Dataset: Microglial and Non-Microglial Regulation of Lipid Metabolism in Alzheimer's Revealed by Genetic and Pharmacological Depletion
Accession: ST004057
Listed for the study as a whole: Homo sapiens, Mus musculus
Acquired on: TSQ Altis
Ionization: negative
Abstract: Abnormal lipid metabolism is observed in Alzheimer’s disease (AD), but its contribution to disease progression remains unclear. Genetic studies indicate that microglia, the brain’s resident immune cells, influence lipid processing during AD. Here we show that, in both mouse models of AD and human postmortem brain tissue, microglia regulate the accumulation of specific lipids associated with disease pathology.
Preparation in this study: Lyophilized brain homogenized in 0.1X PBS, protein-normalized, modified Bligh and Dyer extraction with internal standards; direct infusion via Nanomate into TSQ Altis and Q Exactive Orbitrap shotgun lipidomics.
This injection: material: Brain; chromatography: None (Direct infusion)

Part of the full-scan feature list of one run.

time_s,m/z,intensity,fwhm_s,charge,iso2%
8,957.9,4.5e4,5,-,-
9,773.0,1.2e5,12,-,-
9,845.6,1.1e5,9,-,-
9,858.5,9.4e4,27,-,-
9,938.6,9.4e4,22,-,-
9,847.6,8.7e4,18,-,-
9,781.7,8.3e4,9,-,-
9,629.4,7.5e4,11,-,-
9,831.6,6.9e4,25,-,-
9,982.3,6.5e4,10,1,-
9,946.0,6.4e4,17,-,-
9,637.9,6.4e4,17,-,-
9,931.4,6.1e4,6,1,-
9,925.9,5.6e4,6,-,-
10,817.6,1.2e5,14,-,-
10,764.2,1.1e5,12,-,-
10,807.7,1.0e5,6,-,-
10,725.1,9.7e4,10,-,-
10,718.1,9.4e4,14,-,-
10,694.8,9.3e4,6,-,-
10,765.1,9.0e4,8,-,-
10,661.5,8.8e4,8,-,-
10,683.1,8.6e4,12,-,-
10,607.0,8.5e4,20,-,-
10,675.0,8.5e4,15,-,-
10,776.2,8.2e4,8,-,-
10,950.5,8.1e4,18,-,-
10,828.1,7.9e4,14,-,-
10,927.7,7.9e4,13,1,-
10,617.7,7.8e4,16,-,-
10,940.1,7.7e4,8,-,-
10,781.1,7.6e4,11,-,-
10,911.6,7.6e4,20,1,-
10,623.1,7.4e4,6,-,-
10,755.8,7.3e4,13,-,-
10,602.3,7.2e4,18,-,-
10,975.1,7.1e4,6,-,-
10,956.4,6.8e4,25,-,-
10,634.3,6.4e4,16,-,-
10,898.5,6.3e4,6,-,-
10,971.1,5.2e4,11,-,-
10,969.8,3.0e4,6,-,-
10,840.4,1.5e5,10,-,-
10,728.9,1.5e5,14,-,-
10,751.2,1.0e5,10,-,-
10,738.8,9.3e4,7,-,-
10,733.3,8.7e4,23,-,-
10,985.7,8.4e4,6,-,-
10,732.7,8.2e4,14,-,-
10,865.7,8.1e4,13,-,-
10,671.5,7.9e4,6,-,-
10,645.7,7.8e4,9,-,-
10,677.6,7.8e4,6,-,-
10,904.2,7.3e4,5,-,-
10,670.7,7.2e4,10,-,-
10,604.9,7.2e4,12,-,-
10,976.6,7.0e4,32,-,-
10,690.2,6.9e4,8,-,-
10,706.6,6.9e4,14,-,-
10,875.9,6.9e4,18,-,-
10,958.4,6.9e4,25,-,-
10,639.9,6.7e4,8,-,-
10,662.7,6.7e4,6,-,-
10,935.5,6.3e4,16,-,-
10,630.4,6.2e4,14,-,-
10,997.5,6.2e4,8,-,-
10,965.2,5.9e4,8,-,-
10,650.2,5.8e4,9,-,-
11,786.9,1.6e5,14,-,-
11,887.2,1.2e5,11,-,-
11,665.2,1.1e5,17,1,-
11,812.4,1.0e5,31,-,-
11,814.5,9.8e4,9,-,-
11,715.4,8.5e4,9,-,-
11,868.6,8.5e4,22,-,-
11,892.5,8.5e4,14,-,-
11,936.5,8.4e4,9,-,-
11,742.2,8.3e4,16,-,-
11,833.1,8.0e4,13,-,-
11,689.6,8.0e4,16,-,-
11,877.5,8.0e4,24,-,-
11,915.7,7.8e4,12,-,-
11,798.8,7.8e4,6,-,-
11,899.0,7.7e4,6,-,-
11,743.2,7.5e4,10,-,-
11,951.9,7.0e4,6,-,-
11,682.7,7.0e4,15,-,-
11,646.9,6.9e4,18,-,-
11,705.4,6.8e4,12,-,-
11,994.9,6.6e4,7,-,-
11,918.1,6.5e4,15,-,-
11,993.1,6.2e4,10,-,-
11,649.3,6.0e4,8,-,-
11,946.9,5.6e4,18,-,-
12,708.0,1.5e5,10,-,-
12,642.7,1.0e5,10,-,-
12,696.9,9.7e4,12,-,-
12,721.5,8.9e4,13,-,-
12,801.9,8.9e4,13,-,-
12,730.7,8.7e4,9,-,-
